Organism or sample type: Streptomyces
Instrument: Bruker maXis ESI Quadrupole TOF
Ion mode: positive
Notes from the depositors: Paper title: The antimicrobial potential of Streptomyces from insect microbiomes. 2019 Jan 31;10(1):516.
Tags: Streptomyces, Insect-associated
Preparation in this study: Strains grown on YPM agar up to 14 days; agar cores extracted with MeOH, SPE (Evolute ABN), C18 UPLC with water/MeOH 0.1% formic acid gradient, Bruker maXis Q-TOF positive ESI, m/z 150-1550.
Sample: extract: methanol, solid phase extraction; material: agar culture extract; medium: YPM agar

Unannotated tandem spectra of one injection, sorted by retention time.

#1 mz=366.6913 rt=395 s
m/z Int.
167.083 15
183.090 7
195.115 13
237.135 34
238.138 8
240.134 7
269.129 100
270.132 18
282.157 5
283.163 6
284.155 60
285.159 5
299.183 33
300.183 6

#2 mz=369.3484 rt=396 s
m/z Int.
147.121 2
167.083 11
183.089 11
194.129 4
195.114 22
197.109 4
211.156 3
223.124 12
237.135 23
238.138 7
241.135 4
269.129 100
270.131 25
299.182 4

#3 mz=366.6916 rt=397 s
m/z Int.
167.083 12
183.090 5
195.114 9
237.135 29
238.139 4
254.162 4
269.128 100
270.132 18
273.202 4
282.154 6
284.155 56
285.159 5
299.183 23
300.185 6

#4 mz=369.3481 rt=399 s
m/z Int.
147.119 6
167.082 15
183.090 13
194.130 5
195.114 32
196.118 5
201.100 4
212.139 4
223.123 14
237.135 25
254.163 4
269.128 100
270.132 24
299.181 4

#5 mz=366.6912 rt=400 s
m/z Int.
167.084 17
183.090 6
189.162 5
195.114 19
223.122 8
237.135 28
239.145 5
269.128 100
270.132 19
284.155 65
285.157 4
299.182 31
300.184 10
365.138 5

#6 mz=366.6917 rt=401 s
m/z Int.
167.083 14
183.090 7
194.128 5
195.112 14
237.135 19
265.130 6
269.128 100
270.132 10
271.132 6
282.157 7
284.155 52
299.182 16
300.184 5

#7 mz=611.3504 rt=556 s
m/z Int.
261.109 6
299.162 100
300.165 16
301.167 4
317.171 58
318.176 9

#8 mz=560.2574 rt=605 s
m/z Int.
560.261 100

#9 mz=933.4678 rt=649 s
m/z Int.
853.427 9
862.440 12
863.452 11
867.426 16
867.927 10
868.923 9
869.433 7
876.931 12
877.424 8
904.431 15
905.432 9
918.979 7
919.481 12
933.472 100

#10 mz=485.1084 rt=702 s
m/z Int.
167.979 4
190.999 5
207.033 14
208.033 11
209.029 7
223.064 9
224.065 10
225.062 7
281.051 18
282.052 27
283.049 12
300.063 5
423.187 12
485.112 100

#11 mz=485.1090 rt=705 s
m/z Int.
207.033 13
208.034 7
209.030 6
223.064 10
224.065 10
225.043 3
225.061 4
266.999 3
267.999 3
281.051 13
282.051 15
283.048 12
284.050 3
485.111 100

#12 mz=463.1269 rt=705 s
m/z Int.
149.047 8
191.002 10
207.033 100
208.033 18
209.029 11
223.064 44
224.064 11
225.043 26
265.019 10
266.999 21
281.051 100
282.051 31
283.048 15
299.061 14

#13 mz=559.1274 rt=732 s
m/z Int.
207.033 5
223.064 5
224.065 3
225.061 2
266.999 6
267.999 4
268.997 4
281.051 6
282.051 3
283.049 3
355.069 5
356.069 6
357.067 7
559.130 100

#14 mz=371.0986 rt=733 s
m/z Int.
248.988 13
250.968 30
251.969 6
252.965 7
265.020 14
266.019 9
266.999 100
268.000 30
268.995 11
278.974 8
281.052 26
282.051 10
285.009 23
299.059 7

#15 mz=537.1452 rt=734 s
m/z Int.
207.033 54
223.063 45
224.066 17
225.043 9
266.999 100
267.999 22
268.996 18
281.051 51
282.052 13
285.009 19
286.010 11
355.069 70
356.070 24
357.067 14

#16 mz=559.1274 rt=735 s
m/z Int.
207.033 5
208.033 3
223.064 5
224.065 3
266.999 6
268.000 4
268.997 4
281.051 5
282.051 4
283.049 3
355.069 5
356.070 6
357.067 6
559.130 100

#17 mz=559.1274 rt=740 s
m/z Int.
216.942 4
223.064 7
224.066 5
225.042 5
225.063 7
267.001 6
268.996 4
281.052 7
282.050 6
283.048 4
355.069 6
356.071 9
357.069 8
559.130 100

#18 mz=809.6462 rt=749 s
m/z Int.
698.621 100

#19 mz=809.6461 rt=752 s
m/z Int.
158.967 79
193.055 65
200.954 77
445.333 100
697.616 62
698.618 64
770.669 95

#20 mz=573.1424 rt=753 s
m/z Int.
200.951 9
237.080 20
238.080 9
239.077 17
267.001 10
267.999 10
281.053 20
282.051 14
355.070 11
356.068 15
357.067 10
570.366 9
570.867 7
573.146 100

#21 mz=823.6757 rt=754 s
m/z Int.
823.680 100

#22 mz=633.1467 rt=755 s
m/z Int.
207.033 3
223.064 3
266.999 4
268.000 2
268.997 2
281.051 4
282.052 2
283.049 1
341.018 2
343.015 1
355.069 7
356.070 5
357.068 4
633.150 100

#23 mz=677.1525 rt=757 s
m/z Int.
200.953 9
281.050 5
355.068 7
356.071 4
357.070 4
633.147 13
634.148 5
635.151 5
658.149 12
659.145 49
660.146 34
661.144 24
662.145 7
677.158 100

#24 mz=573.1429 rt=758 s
m/z Int.
207.034 7
208.033 7
223.064 8
237.080 21
238.080 9
239.078 10
267.999 7
281.052 18
282.053 11
283.048 18
355.068 14
356.069 10
357.065 10
573.145 100

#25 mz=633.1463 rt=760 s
m/z Int.
207.033 3
223.064 7
224.065 3
266.999 7
267.999 4
268.996 4
281.051 7
282.052 3
283.049 3
341.018 4
355.069 10
356.070 8
357.067 8
633.149 100

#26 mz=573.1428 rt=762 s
m/z Int.
207.034 7
223.064 6
237.079 12
238.081 8
239.077 4
266.999 7
268.001 5
281.051 13
282.052 13
283.049 10
355.070 10
356.070 7
357.070 13
573.147 100

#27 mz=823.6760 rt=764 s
m/z Int.
200.951 1
226.950 1
823.681 100

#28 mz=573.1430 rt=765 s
m/z Int.
207.033 5
237.080 13
238.080 6
239.078 5
266.999 7
268.000 4
268.997 3
281.051 15
282.051 8
283.049 8
355.070 6
356.071 4
357.067 6
573.146 100

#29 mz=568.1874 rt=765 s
m/z Int.
147.068 11
207.033 22
223.064 27
237.080 80
238.081 15
266.999 42
281.051 100
282.052 23
283.049 12
299.061 11
341.017 13
355.069 50
356.070 16
357.068 9

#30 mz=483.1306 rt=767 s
m/z Int.
207.033 21
208.034 11
209.030 13
221.084 13
223.064 12
267.000 12
268.000 15
268.997 14
281.051 21
282.051 24
283.049 20
356.072 11
357.067 10
483.132 100

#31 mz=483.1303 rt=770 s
m/z Int.
207.033 27
208.035 17
209.031 13
221.085 16
222.086 12
224.065 11
266.999 22
268.000 17
268.998 11
281.050 32
282.051 34
283.048 26
356.068 15
483.132 100

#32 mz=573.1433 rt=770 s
m/z Int.
207.033 5
237.079 18
238.081 5
239.078 5
267.000 7
268.000 4
281.051 15
282.051 6
283.050 7
301.212 11
355.069 5
356.071 5
357.066 5
573.146 100

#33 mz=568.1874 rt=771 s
m/z Int.
147.068 16
207.033 26
223.064 30
237.080 83
238.080 19
266.999 46
267.999 18
281.051 100
282.051 24
299.061 18
341.017 18
355.070 66
356.070 21
357.066 17

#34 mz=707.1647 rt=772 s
m/z Int.
207.033 2
223.064 3
266.999 4
267.999 2
268.996 1
281.051 4
282.052 2
341.017 5
342.018 3
343.015 2
355.069 8
356.070 5
357.067 4
707.168 100

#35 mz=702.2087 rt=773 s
m/z Int.
207.033 16
223.064 24
266.999 31
268.000 6
281.051 43
282.052 7
341.018 51
342.018 13
343.016 8
355.070 100
356.070 25
357.068 13
371.101 7
429.088 11

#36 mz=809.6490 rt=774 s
m/z Int.
200.951 39
226.952 93
733.162 100
734.170 38
769.673 60
770.678 72
771.677 76

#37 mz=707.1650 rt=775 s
m/z Int.
207.033 2
223.065 3
267.000 4
267.999 2
268.997 1
281.051 5
282.052 2
341.018 5
342.018 3
343.016 3
355.070 8
356.071 5
357.068 4
707.169 100

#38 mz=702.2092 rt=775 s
m/z Int.
147.068 8
207.033 20
223.064 27
266.999 36
281.051 46
282.051 9
341.018 51
342.018 13
343.016 9
355.070 100
356.070 26
357.068 12
371.101 8
429.087 13

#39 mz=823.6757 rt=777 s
m/z Int.
200.953 1
226.952 1
352.916 2
769.673 3
770.674 1
771.682 2
772.677 1
823.681 100

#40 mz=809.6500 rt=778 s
m/z Int.
179.003 23
180.998 28
193.056 36
200.954 45
769.673 100
770.680 71
771.674 38

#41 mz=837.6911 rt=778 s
m/z Int.
226.953 2
783.688 14
784.692 12
785.692 8
786.690 4
786.749 1
787.691 2
837.697 100

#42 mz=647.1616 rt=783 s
m/z Int.
237.079 14
238.081 3
267.000 12
267.999 5
268.997 4
281.052 7
282.051 5
341.017 5
343.016 4
355.070 12
356.070 9
357.068 9
441.293 4
647.165 100

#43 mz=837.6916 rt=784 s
m/z Int.
158.966 1
179.004 1
200.953 2
226.953 2
378.911 1
413.264 4
783.688 13
784.690 15
785.691 11
786.693 6
787.691 2
837.697 100

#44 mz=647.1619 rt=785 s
m/z Int.
223.064 2
237.080 7
238.081 2
266.999 5
268.000 2
268.997 2
281.051 5
282.052 2
283.049 2
341.018 2
355.070 9
356.071 5
357.068 5
647.166 100

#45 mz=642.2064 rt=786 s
m/z Int.
207.033 11
221.085 6
223.064 13
237.080 55
238.081 8
266.999 41
268.000 8
281.051 41
282.052 7
341.018 27
342.018 7
355.070 100
356.070 23
357.068 13

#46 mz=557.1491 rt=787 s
m/z Int.
207.033 7
223.064 7
224.065 3
266.999 7
267.999 4
268.997 4
281.051 7
282.052 4
283.048 4
342.018 3
355.069 4
356.070 5
357.068 5
557.151 100

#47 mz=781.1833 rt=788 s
m/z Int.
207.033 1
223.064 2
266.999 4
281.051 6
282.051 2
283.049 1
341.017 6
342.018 3
343.015 1
355.069 12
356.070 5
357.067 4
429.088 1
781.187 100

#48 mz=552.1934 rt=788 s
m/z Int.
207.033 76
221.085 33
223.065 65
266.999 84
267.999 24
281.051 98
282.052 29
283.049 16
285.010 15
299.061 16
341.018 40
355.069 100
356.070 25
357.067 16

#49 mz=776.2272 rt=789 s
m/z Int.
147.068 6
207.033 10
223.064 20
267.000 25
281.051 40
282.051 10
341.018 45
342.018 13
343.016 7
355.070 100
356.070 24
357.067 14
371.101 9
429.088 12

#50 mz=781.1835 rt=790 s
m/z Int.
207.033 2
223.064 4
266.999 4
281.051 7
282.052 2
283.049 2
341.017 6
342.018 3
343.016 2
355.069 14
356.070 7
357.068 4
429.088 2
781.187 100

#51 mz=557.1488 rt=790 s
m/z Int.
200.952 4
207.032 6
208.033 4
216.942 11
223.064 7
224.064 4
266.999 10
267.999 4
281.051 10
282.053 7
355.069 5
356.071 6
357.068 8
557.151 100

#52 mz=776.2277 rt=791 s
m/z Int.
147.068 8
207.033 12
223.065 15
266.999 29
281.051 46
282.052 13
299.062 8
341.017 51
342.018 13
355.070 100
356.070 27
357.067 17
371.100 13
429.088 14

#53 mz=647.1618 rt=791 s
m/z Int.
174.956 6
200.952 6
237.080 18
242.940 4
266.999 9
268.998 5
281.051 8
310.927 4
341.016 6
355.069 11
356.069 10
357.068 10
441.292 10
647.164 100

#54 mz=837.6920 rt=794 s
m/z Int.
158.965 1
179.003 1
223.065 1
226.952 2
281.051 1
355.071 1
400.985 1
476.003 1
783.687 14
784.692 15
785.689 11
786.692 5
787.694 1
837.697 100

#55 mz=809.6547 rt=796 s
m/z Int.
164.985 1
179.002 3
200.952 2
226.952 1
329.242 1
445.334 1
769.672 5
770.676 5
771.673 3
772.677 2
809.665 100

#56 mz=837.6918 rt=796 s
m/z Int.
179.002 1
226.952 1
267.002 1
329.242 2
355.069 2
356.070 1
397.229 1
783.688 11
783.776 1
784.691 12
785.691 7
786.692 4
787.688 2
837.696 100

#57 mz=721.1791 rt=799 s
m/z Int.
174.955 4
207.033 5
237.080 17
238.080 5
266.998 9
281.051 11
282.052 4
341.018 17
342.018 16
343.016 5
355.069 16
356.069 12
357.067 7
721.184 100

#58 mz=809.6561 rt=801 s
m/z Int.
179.002 2
181.002 1
200.953 1
226.952 1
263.093 1
329.244 1
445.336 1
769.672 3
770.675 5
771.674 3
772.675 1
809.665 100

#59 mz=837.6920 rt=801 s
m/z Int.
179.003 1
226.953 1
281.051 1
329.242 1
341.018 1
355.071 1
357.068 1
783.689 12
784.691 10
784.979 1
785.691 9
786.691 4
787.691 1
837.697 100

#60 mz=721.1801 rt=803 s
m/z Int.
207.033 2
237.080 10
238.081 3
266.999 5
268.000 2
281.051 6
282.052 2
341.017 8
342.018 4
343.016 4
355.069 12
356.070 5
357.068 5
721.184 100
